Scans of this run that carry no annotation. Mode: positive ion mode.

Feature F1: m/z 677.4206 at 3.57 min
177.2034:2 196.8009:4 213.0524:4 225.2615:2 226.9684:2 257.0777:12 301.1040:15 345.1295:15 374.3242:2 389.1567:13 400.2152:2 407.1653:8 433.1842:7 445.9171:2 451.1936:9 495.2179:100 501.6758:2 522.4435:2 651.3818:2

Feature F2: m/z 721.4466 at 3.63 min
196.8019:8 257.0770:14 301.1048:25 319.1142:5 345.1294:29 363.1372:5 389.1563:17 407.1670:10 433.1832:13 451.1946:8 477.2116:5 495.2162:8 519.0394:4 521.2295:6 539.2440:100 568.7364:3 584.7764:3 633.4061:4

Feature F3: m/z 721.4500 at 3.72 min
196.8039:6 214.9949:4 242.2789:4 257.0778:19 289.8472:4 301.1046:32 319.1136:6 323.2184:3 345.1297:25 389.1557:22 395.4757:4 407.1676:5 433.1805:15 451.1921:9 477.2097:9 495.2176:9 524.3356:4 539.2444:100 633.3940:5 672.0535:4

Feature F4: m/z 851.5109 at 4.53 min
228.8549:3 240.1565:4 394.2344:21 412.2447:80 422.2652:37 433.7288:4 440.2762:100 454.2937:6 515.3426:9 543.3760:9 716.5709:4

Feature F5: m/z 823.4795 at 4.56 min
394.2342:32 395.2370:7 412.2447:100 413.2473:22 426.2598:5 515.3431:11 516.3459:3

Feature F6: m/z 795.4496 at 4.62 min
212.1733:4 212.9241:4 229.7536:4 342.7934:4 366.2018:24 384.2134:75 394.2338:27 412.2448:100 426.2536:5 487.3119:10 515.3415:9

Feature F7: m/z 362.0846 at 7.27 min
97.9466:7 109.9924:18 136.0613:100 173.2085:6 196.8059:13 223.1102:7 317.7308:6

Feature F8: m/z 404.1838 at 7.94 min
109.9935:16 117.0018:4 144.8108:4 182.9643:5 185.8846:5 196.8062:15 221.8656:7 238.1548:5 239.1056:100

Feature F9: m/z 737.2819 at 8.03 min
196.8096:13 221.1102:5 233.0936:7 261.0881:21 264.1057:6 269.1209:5 282.1452:7 298.0265:6 307.9325:6 364.7920:6 385.2401:6 499.1847:100 634.9035:6 636.5307:6 725.8774:6

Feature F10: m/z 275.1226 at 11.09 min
87.0816:4 109.9958:13 127.0653:4 144.8691:4 167.0414:5 175.7872:5 196.8027:11 212.0914:7 216.9036:4 218.2482:4 238.9959:5 240.0858:100 267.0646:5

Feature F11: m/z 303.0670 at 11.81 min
74.9179:4 82.0929:5 98.0390:5 109.9966:13 114.1159:4 130.0888:5 152.0370:10 171.0641:6 195.0792:100 196.8079:12 207.0803:7 242.0842:5 292.8777:5

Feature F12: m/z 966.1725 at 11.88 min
285.7465:5 286.8123:6 300.0206:5 301.0831:6 303.0168:7 321.2899:6 328.1404:5 416.1825:5 422.8469:5 489.1837:5 524.0573:60 542.0668:61 664.1158:100 900.6243:6 936.5920:6 962.4747:6

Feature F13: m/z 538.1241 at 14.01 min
196.8119:5 198.2525:2 231.0427:21 306.0565:31 317.0248:12 334.0512:100 409.0835:45

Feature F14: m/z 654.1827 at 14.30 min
196.8111:16 198.0107:6 208.0990:6 243.0122:9 270.0334:7 314.7951:8 355.0725:22 367.0702:7 396.8282:6 421.0845:13 433.0847:8 459.0995:10 460.3643:7 463.1201:6 475.7345:9 481.3588:6 487.0929:46 508.1149:8 525.1396:93 534.1394:12 562.1247:100 619.1487:27

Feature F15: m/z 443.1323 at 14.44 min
122.9913:5 132.0619:5 136.0604:11 153.9013:5 190.9089:7 196.8152:12 250.0925:100 298.0955:94 303.2273:6 328.1928:26 333.2252:7

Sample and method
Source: Schizosaccharomyces pombe
Instrument: LTQ Orbitrap Classic (Thermo Scientific)
Material: cell extract
Dataset: MetaboLights MTBLS316 - GNPS Specific biomarkers for stochastic division patterns and starvation-induced quiescence under limited glucose levels in fission yeast
